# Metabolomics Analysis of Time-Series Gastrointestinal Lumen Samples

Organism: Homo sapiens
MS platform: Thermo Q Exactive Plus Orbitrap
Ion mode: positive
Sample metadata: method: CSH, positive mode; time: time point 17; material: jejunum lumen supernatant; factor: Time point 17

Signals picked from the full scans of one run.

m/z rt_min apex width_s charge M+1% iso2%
803.5462 12.01 1.7e5 6 1 34 -
320.2574 12.01 4.9e5 22 - - -
336.2521 12.01 3.5e5 29 - - -
198.1775 12.01 3.1e5 26 - - -
214.0678 12.01 2.4e5 14 - - -
304.2623 12.01 2.0e5 4 - - -
214.1196 12.01 1.6e5 3 - - -
419.3170 12.01 1.3e5 3 - - -
750.7963 12.01 1.2e5 8 - - -
757.6863 12.02 2.4e5 4 1 65 -
506.4221 12.02 1.7e5 2 - - -
764.5771 12.02 1.2e5 5 - - -
302.1418 12.03 1.1e5 15 - - -
196.2208 12.04 1.1e5 21 - - -
177.0223 12.04 1.5e5 4 - - -
424.8981 12.04 1.3e5 2 - - -
752.7313 12.04 1.2e5 4 - - -
200.1928 12.05 2.2e5 6 - - -
258.1507 12.06 1.4e5 7 - - -
218.9207 12.07 4.0e5 48 - - -
214.1096 12.07 3.9e5 4 - - -
196.1809 12.07 1.7e5 5 - - -
760.8281 12.08 2.4e5 4 - - -
372.0478 12.08 1.6e5 3 - - -
334.2364 12.08 1.5e5 3 - - -
466.3813 12.08 1.5e5 2 - - -
170.0277 12.08 1.2e5 4 - - -
173.0792 12.09 1.3e5 4 - - -
252.0467 12.09 1.2e5 2 - - -
187.0624 12.12 3.8e5 26 - - -
422.3280 12.12 2.3e5 15 - - -
180.1602 12.12 1.2e5 5 - - -
314.2702 12.13 1.1e5 7 - - -
164.1370 12.13 1.1e5 3 - - -
213.2285 12.14 2.7e5 4 - - -
140.1270 12.14 1.3e5 2 - - -
198.9575 12.14 1.2e5 11 - - -
188.1287 12.14 1.2e5 19 - - -
214.0713 12.15 4.3e5 25 - - -
144.1752 12.15 2.8e5 18 - - -
449.1556 12.15 1.4e5 3 - - -
359.3284 12.15 1.3e5 14 - - -
447.9059 12.15 1.2e5 3 - - -
301.1486 12.15 1.2e5 3 - - -
285.2910 12.15 1.2e5 22 - - -
214.1167 12.15 2.1e5 4 - - -
237.0766 12.15 2.1e5 6 - - -
304.1805 12.15 1.7e5 7 - - -
159.0272 12.15 1.6e5 23 - - -
201.0587 12.16 1.7e5 8 - - -
470.8140 12.16 1.2e5 10 - - -
750.5614 12.17 2.1e5 2 - - -
243.9426 12.17 1.8e5 4 - - -
764.5774 12.17 1.8e5 2 - - -
394.2946 12.17 1.6e5 3 - - -
157.9913 12.17 1.1e5 23 - - -
415.3910 12.18 1.8e5 10 - - -
121.0289 12.18 1.8e5 5 - - -
208.8921 12.18 1.4e5 4 - - -
342.8701 12.18 2.0e5 23 - - -
161.0075 12.18 1.5e5 3 - - -
180.1027 12.18 1.3e5 5 - - -
280.1637 12.18 1.3e5 3 - - -
130.1867 12.18 1.1e5 20 - - -
188.0545 12.19 5.1e5 47 - - -
167.0347 12.19 2.1e5 16 - - -
412.8548 12.20 2.6e5 13 - - -
278.2491 12.20 2.0e5 8 - - -
130.1538 12.20 1.4e5 14 - - -
354.3132 12.20 1.2e5 7 - - -
515.4258 12.22 1.5e5 2 - - -
419.3173 12.22 1.4e5 5 - - -
199.1820 12.22 1.1e5 9 - - -
142.0043 12.22 4.7e5 23 - - -
186.2224 12.22 2.7e5 34 - - -
263.2381 12.22 1.8e5 3 - - -
214.9537 12.22 1.3e5 3 - - -
187.1269 12.22 1.3e5 8 - - -
238.0686 12.22 1.2e5 4 - - -
213.2328 12.22 1.1e5 4 - - -
214.1062 12.23 6.2e5 39 - - -
191.0714 12.23 1.1e5 3 - - -
480.8426 12.24 2.6e5 6 - - -
399.3600 12.24 1.6e5 4 - - -
228.1969 12.24 1.4e5 4 - - -
252.2331 12.24 1.4e5 41 - - -
355.3336 12.24 1.2e5 10 - - -
536.8043 12.24 1.2e5 11 - - -
241.1744 12.25 5.7e5 57 - - -
130.1617 12.25 3.4e5 6 - - -
214.0678 12.25 2.4e5 3 - - -
344.8672 12.25 1.6e5 5 - - -
215.1058 12.26 1.4e5 6 - - -
549.4731 12.26 1.3e5 4 - - -
259.1484 12.26 3.8e5 47 - - -
297.2631 12.26 3.0e5 40 - - -
312.2546 12.26 1.8e5 3 - - -
214.1130 12.26 1.7e5 7 - - -
200.1927 12.26 1.6e5 6 - - -
214.1219 12.26 1.4e5 6 - - -
